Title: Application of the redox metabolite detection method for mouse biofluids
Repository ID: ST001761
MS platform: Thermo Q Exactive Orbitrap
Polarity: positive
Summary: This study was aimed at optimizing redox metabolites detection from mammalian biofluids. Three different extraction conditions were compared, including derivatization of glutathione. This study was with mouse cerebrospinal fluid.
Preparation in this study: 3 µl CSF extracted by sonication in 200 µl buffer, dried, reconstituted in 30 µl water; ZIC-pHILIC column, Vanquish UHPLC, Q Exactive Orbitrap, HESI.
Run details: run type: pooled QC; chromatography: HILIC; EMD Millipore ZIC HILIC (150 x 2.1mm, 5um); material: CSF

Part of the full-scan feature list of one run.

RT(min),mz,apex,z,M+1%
4.58,474.009,5.9e4,-,-
4.58,202.034,4.2e4,-,-
4.58,466.907,4.1e4,-,-
4.58,451.936,3.2e4,-,-
4.58,448.349,3.2e4,-,-
4.58,298.184,2.8e4,-,-
4.58,223.063,2.6e4,-,-
4.58,657.584,2.6e4,-,-
4.58,854.886,2.1e4,-,-
4.61,210.133,9.0e4,-,-
4.61,496.938,5.2e4,-,-
4.61,317.149,2.8e4,-,-
4.61,300.201,2.4e4,-,-
4.63,904.829,9.1e4,-,-
4.63,141.113,7.4e4,-,-
4.63,600.519,6.3e4,-,-
4.63,848.768,5.9e4,-,-
4.63,512.415,4.2e4,-,-
4.63,820.737,3.9e4,1,58
4.66,115.069,9.5e4,-,-
4.66,240.142,5.5e4,-,-
4.66,186.076,4.0e4,-,-
4.66,824.766,4.0e4,-,-
4.66,472.339,3.9e4,-,-
4.66,476.321,3.6e4,-,-
4.66,205.137,3.4e4,-,-
4.66,186.185,3.3e4,-,-
4.66,212.212,3.2e4,-,-
4.66,252.159,3.2e4,-,-
4.66,99.055,3.1e4,-,-
4.66,439.382,2.3e4,-,-
4.66,279.180,2.0e4,-,-
4.66,173.201,2.0e4,-,-
4.68,546.463,3.2e4,-,-
4.68,142.086,2.9e4,-,-
4.68,155.045,2.8e4,-,-
4.71,192.087,4.2e4,-,-
4.71,171.029,3.3e4,-,-
4.71,712.643,3.0e4,-,-
4.71,173.119,2.8e4,-,-
4.71,226.097,2.7e4,-,-
4.71,275.258,2.7e4,-,-
4.71,115.087,2.7e4,-,-
4.71,218.138,2.5e4,-,-
4.71,314.146,2.5e4,-,-
4.71,214.071,1.9e4,-,-
4.73,127.050,2.6e4,-,-
4.73,188.129,2.6e4,-,-
4.73,682.596,2.4e4,-,-
4.75,825.771,2.8e4,-,-
4.75,115.075,2.4e4,-,-
4.75,364.136,2.2e4,-,-
4.78,129.066,7.2e4,-,-
4.78,852.887,6.8e4,-,-
4.78,166.072,6.0e4,-,-
4.78,518.432,4.6e4,-,-
4.78,588.446,4.4e4,-,-
4.78,123.092,3.8e4,-,-
4.78,289.273,3.7e4,-,-
4.78,879.817,3.4e4,-,-
4.78,864.797,3.0e4,-,-
4.78,326.378,2.9e4,-,-
4.78,337.143,2.8e4,-,-
4.78,214.253,2.8e4,-,-
4.78,834.752,2.8e4,-,-
4.78,654.565,2.6e4,-,-
4.78,416.214,2.5e4,-,-
4.80,838.912,9.3e4,1,29
4.80,230.140,3.3e4,-,-
4.80,510.311,2.9e4,-,-
4.80,810.751,2.8e4,-,-
4.80,143.040,2.5e4,-,-
4.80,601.522,2.5e4,-,-
4.80,181.122,2.3e4,-,-
4.80,127.087,2.1e4,-,-
4.80,213.185,2.0e4,-,-
4.83,306.300,3.4e4,-,-
4.83,74.098,3.1e4,-,-
4.83,180.159,2.5e4,-,-
4.83,405.299,2.5e4,-,-
4.83,217.107,2.1e4,-,-
4.83,417.238,1.8e4,-,-
4.85,193.083,7.3e4,-,-
4.85,804.942,4.8e4,-,-
4.85,768.704,2.9e4,-,-
4.85,280.162,2.8e4,-,-
4.85,193.159,2.6e4,-,-
4.85,178.118,2.5e4,-,-
4.85,199.116,2.5e4,-,-
4.85,227.175,2.5e4,-,-
4.85,174.107,2.4e4,-,-
4.85,336.104,2.3e4,-,-
4.85,792.705,2.2e4,-,-
4.88,111.081,7.8e4,-,-
4.88,158.090,4.4e4,-,-
4.88,906.842,3.5e4,-,-
4.88,176.105,3.3e4,-,-
4.88,332.999,2.7e4,-,-
4.88,230.113,2.6e4,-,-
4.90,241.154,6.7e4,-,-
4.90,630.048,6.1e4,-,-
4.90,176.107,4.2e4,-,-
4.90,453.074,3.5e4,-,-
4.90,116.107,2.9e4,-,-
4.90,247.226,2.8e4,-,-
4.90,445.119,2.8e4,-,-
4.90,155.118,2.7e4,-,-
4.90,114.073,2.2e4,-,-
4.90,165.066,2.0e4,-,-
4.90,136.076,1.8e4,-,-
4.93,242.066,4.4e4,-,-
4.93,932.857,3.4e4,-,-
4.93,417.040,3.2e4,-,-
4.93,79.021,2.2e4,-,-
4.93,332.005,2.2e4,-,-
4.93,853.889,2.1e4,-,-
4.95,181.053,3.1e4,-,-
4.95,139.075,3.1e4,-,-
4.95,223.069,3.1e4,-,-
4.95,185.056,3.0e4,-,-
4.95,103.054,2.9e4,-,-
4.95,157.061,2.7e4,-,-
4.95,111.092,2.6e4,-,-
4.95,270.315,2.6e4,-,-
4.95,127.112,2.5e4,-,-
4.95,284.331,2.5e4,-,-
4.95,175.116,2.2e4,-,-
4.98,140.079,5.8e4,-,-
4.98,141.066,4.8e4,-,-
4.98,628.550,4.6e4,-,-
4.98,308.279,3.5e4,-,-
4.98,118.065,2.5e4,-,-
4.98,169.085,2.4e4,-,-
4.98,370.431,2.2e4,-,-
4.98,91.054,2.2e4,-,-
4.98,183.138,2.1e4,-,-
4.98,378.357,1.9e4,-,-
5.00,408.971,4.6e4,-,-
5.00,432.237,3.5e4,-,-
5.00,520.436,3.4e4,-,-
5.00,236.113,2.5e4,-,-
5.00,834.753,2.5e4,-,-
5.00,170.117,2.2e4,-,-
5.00,766.689,2.1e4,-,-
5.00,163.112,1.9e4,-,-
5.05,301.139,4.3e4,-,-
5.05,229.154,3.8e4,-,-
5.05,852.796,3.6e4,-,-
5.05,334.337,2.9e4,-,-
5.05,291.252,2.8e4,-,-
5.05,142.086,2.6e4,-,-
5.05,212.149,2.5e4,-,-
5.05,293.195,2.4e4,-,-
5.05,172.141,2.3e4,-,-
5.05,147.076,1.9e4,-,-
5.08,280.162,2.7e4,-,-
5.08,277.237,2.4e4,-,-
5.08,471.105,2.3e4,-,-
5.08,657.584,2.3e4,-,-
5.10,197.153,2.8e4,-,-
5.10,241.128,2.3e4,-,-
5.10,196.126,2.1e4,-,-
5.10,629.553,1.9e4,-,-
5.13,120.065,9.3e4,-,-
5.13,492.404,8.5e4,-,-
5.13,573.491,6.8e4,-,-
5.13,614.482,3.0e4,-,-
5.13,326.377,2.4e4,-,-
5.13,477.397,2.4e4,-,-
5.13,256.175,2.2e4,-,-
5.13,234.149,1.9e4,-,-
5.15,431.384,4.8e4,-,-
5.15,352.123,3.7e4,-,-
5.15,189.073,3.3e4,-,-
5.15,601.522,2.6e4,-,-
5.15,74.060,2.6e4,-,-
5.15,283.140,2.1e4,-,-
5.18,273.119,5.7e4,-,-
5.18,931.850,3.9e4,-,-
5.18,374.105,3.5e4,-,-
5.18,533.387,3.5e4,-,-
5.18,319.284,2.2e4,-,-
5.18,242.284,2.2e4,-,-
5.18,230.175,2.1e4,-,-
5.18,425.364,2.1e4,-,-
5.18,144.175,2.0e4,-,-
5.20,858.895,5.3e4,-,-
5.20,127.112,2.5e4,-,-
5.20,118.050,2.5e4,-,-
5.20,654.565,2.5e4,-,-
5.20,214.071,2.4e4,-,-
5.20,229.086,2.3e4,-,-
5.20,496.420,2.2e4,-,-
5.23,759.220,3.2e4,1,72
5.23,154.123,1.9e4,-,-
5.25,173.153,3.5e4,-,-
5.25,364.136,2.9e4,-,-
5.25,273.253,2.2e4,-,-
5.28,182.104,6.2e4,-,-
5.28,141.051,3.1e4,-,-
5.28,228.098,3.0e4,-,-
5.28,138.043,2.6e4,-,-
5.28,372.318,2.5e4,-,-
5.28,118.065,2.5e4,-,-
5.30,159.028,6.2e4,-,-
5.30,686.199,2.5e4,-,-
5.30,901.802,2.2e4,-,-
5.30,180.110,2.0e4,-,-
5.30,426.209,2.0e4,-,-
5.30,249.206,1.8e4,-,-
5.33,247.092,4.6e4,-,-
5.33,308.097,4.3e4,-,-
5.33,372.065,3.7e4,-,-
5.33,329.159,1.8e4,-,-
5.35,232.081,3.6e4,-,-
5.35,252.123,3.2e4,-,-
5.35,250.092,2.3e4,-,-
5.35,203.143,2.3e4,-,-
5.38,416.373,6.0e4,-,-
5.38,155.081,4.3e4,-,-
5.40,186.196,2.2e4,-,-
5.40,928.829,2.1e4,-,-
5.40,404.309,1.7e4,-,-
5.43,181.040,3.5e4,-,-
5.43,181.122,2.2e4,-,-
5.43,121.101,2.0e4,-,-
5.43,356.221,2.0e4,-,-
5.43,220.199,1.8e4,-,-
5.45,448.290,8.9e4,1,27
5.45,143.154,5.6e4,-,-
5.45,374.062,3.5e4,-,-
5.45,117.139,3.1e4,-,-
5.45,556.441,3.1e4,-,-
5.45,452.394,2.8e4,-,-
5.45,493.407,2.7e4,-,-
5.45,352.305,2.6e4,-,-
5.45,358.201,2.3e4,-,-
5.45,111.092,2.1e4,-,-
5.45,417.376,1.9e4,-,-
5.48,465.376,4.8e4,-,-
5.48,188.128,4.8e4,-,-
5.48,165.062,3.2e4,-,-
5.48,90.091,2.4e4,-,-
5.48,444.308,2.0e4,-,-
5.50,268.190,2.1e4,-,-
5.50,256.175,1.8e4,-,-
5.50,410.186,1.7e4,-,-
5.53,456.917,4.1e4,-,-
5.53,121.072,4.1e4,-,-
5.53,157.122,2.5e4,-,-
5.53,155.047,2.3e4,-,-
5.53,87.044,2.0e4,-,-
5.53,195.138,1.6e4,-,-
5.55,437.345,5.2e4,-,-
5.55,405.299,2.5e4,-,-
5.55,140.013,2.3e4,-,-
5.55,200.201,2.1e4,-,-
5.58,86.096,8.4e4,-,-
5.58,262.165,2.4e4,-,-
5.58,137.096,2.4e4,-,-
5.58,159.076,2.4e4,-,-
5.58,370.431,1.8e4,-,-
5.58,221.110,1.7e4,-,-
5.58,181.159,1.6e4,-,-
5.60,164.136,2.8e4,-,-
5.63,139.018,4.5e4,-,-
5.63,621.439,3.0e4,-,-
5.63,280.162,2.3e4,-,-
5.63,279.180,2.2e4,-,-
5.63,177.112,1.7e4,-,-
5.65,193.159,2.3e4,-,-
5.65,144.175,1.9e4,-,-
5.65,125.107,1.8e4,-,-
5.68,169.086,2.7e4,-,-
5.68,133.101,2.2e4,-,-
5.68,138.091,2.2e4,-,-
5.68,794.721,2.2e4,-,-
5.68,686.200,2.1e4,-,-
5.68,880.876,1.8e4,-,-
5.70,462.925,3.8e4,-,-
5.70,580.322,3.0e4,-,-
5.70,851.785,2.5e4,-,-
5.70,317.149,2.4e4,-,-
5.70,859.897,2.0e4,-,-
5.70,114.066,1.9e4,-,-
5.70,808.736,1.8e4,-,-
5.70,194.154,1.8e4,-,-
5.70,483.407,1.6e4,-,-
5.73,247.226,2.8e4,-,-
5.73,284.294,2.1e4,-,-
5.73,163.112,2.0e4,-,-
5.73,180.087,2.0e4,-,-
5.73,539.163,1.9e4,-,-
5.73,180.110,1.7e4,-,-
5.75,128.953,9.0e4,-,-
5.75,712.642,2.2e4,-,-
5.75,336.105,2.0e4,-,-
5.75,273.253,1.9e4,-,-
5.78,127.075,2.9e4,-,-
5.78,906.840,2.3e4,-,-
5.78,337.143,1.7e4,-,-
5.80,408.272,4.5e4,-,-
5.80,489.360,2.5e4,-,-
5.80,158.045,2.5e4,-,-
5.80,810.752,2.4e4,-,-
5.80,170.117,2.2e4,-,-
5.80,186.076,2.1e4,-,-
5.80,259.190,1.9e4,-,-
5.80,126.091,1.8e4,-,-
5.83,268.190,2.9e4,-,-
5.83,205.137,2.7e4,-,-
5.85,269.124,2.5e4,-,-
5.85,79.021,2.1e4,-,-
5.85,243.965,2.1e4,-,-
5.85,128.071,1.8e4,-,-
5.85,195.138,1.8e4,-,-
5.85,190.082,1.7e4,-,-
5.88,197.154,2.3e4,-,-
5.88,760.218,2.0e4,-,-
5.90,118.068,2.6e4,-,-
5.90,279.180,2.1e4,-,-
5.90,497.934,2.0e4,-,-
5.93,259.092,4.3e4,-,-
5.93,218.113,3.5e4,-,-
5.93,278.087,2.9e4,-,-
5.93,278.268,2.9e4,-,-
5.93,520.435,2.7e4,-,-
5.93,684.611,2.6e4,-,-
5.93,186.196,2.5e4,-,-
5.93,372.318,2.4e4,-,-
5.93,370.431,2.1e4,-,-
5.93,200.201,1.9e4,-,-
5.93,87.044,1.9e4,-,-
5.93,196.105,1.8e4,-,-
5.95,441.946,6.0e4,-,-
5.95,195.038,4.2e4,-,-
5.95,442.938,3.1e4,-,-
5.95,475.952,2.5e4,-,-
5.95,115.075,2.4e4,-,-
5.95,459.975,2.1e4,-,-
5.98,124.024,2.3e4,-,-
5.98,275.164,2.1e4,-,-
5.98,125.107,1.6e4,-,-
6.00,166.071,2.6e4,-,-
6.00,198.112,2.2e4,-,-
6.00,227.200,1.9e4,-,-
6.03,138.116,6.2e4,-,-
6.03,632.970,4.5e4,-,-
6.03,157.061,3.8e4,-,-
6.05,127.073,4.6e4,-,-
6.05,154.050,2.8e4,-,-
6.05,432.105,2.2e4,-,-
6.05,307.043,2.2e4,-,-
6.05,874.782,2.1e4,-,-
6.05,189.123,2.0e4,-,-
6.08,654.951,3.6e4,-,-
6.08,736.943,2.4e4,-,-
6.08,214.253,2.3e4,-,-
6.08,354.123,2.2e4,-,-
6.08,214.191,2.2e4,-,-
6.08,471.105,2.0e4,-,-
6.08,341.397,1.9e4,-,-
6.08,654.566,1.8e4,-,-
6.10,170.165,3.7e4,-,-
6.13,155.054,5.0e4,-,-
6.13,332.005,3.1e4,-,-
6.13,175.071,2.7e4,-,-
6.13,233.113,2.3e4,-,-
6.13,222.055,2.2e4,-,-
6.13,251.070,2.1e4,-,-
6.13,319.284,1.8e4,-,-
6.15,806.941,6.5e4,1,35
6.15,140.002,5.6e4,-,-
6.15,524.043,4.3e4,-,-
6.15,602.995,3.8e4,-,-
6.15,218.987,3.5e4,-,-
6.15,158.012,2.6e4,-,-
6.15,120.044,2.5e4,-,-
6.15,828.921,2.4e4,-,-
6.15,206.077,1.7e4,-,-
6.18,241.079,8.8e4,-,-
6.18,198.087,6.0e4,-,-
6.18,174.076,6.0e4,-,-
6.18,142.035,2.8e4,-,-
6.18,539.163,2.1e4,-,-
6.20,231.097,8.9e4,-,-
6.20,413.141,4.8e4,-,-
6.20,111.092,4.0e4,-,-
6.20,404.961,4.0e4,-,-
6.20,277.102,3.4e4,-,-
6.20,217.107,3.0e4,-,-
6.20,74.098,2.9e4,-,-
6.20,759.220,2.8e4,-,-
6.20,348.994,2.8e4,-,-
6.20,128.071,2.5e4,-,-
6.20,295.023,2.4e4,-,-
6.20,215.164,2.4e4,-,-
6.20,476.321,2.2e4,-,-
6.20,196.126,2.1e4,-,-
6.20,72.081,2.0e4,-,-
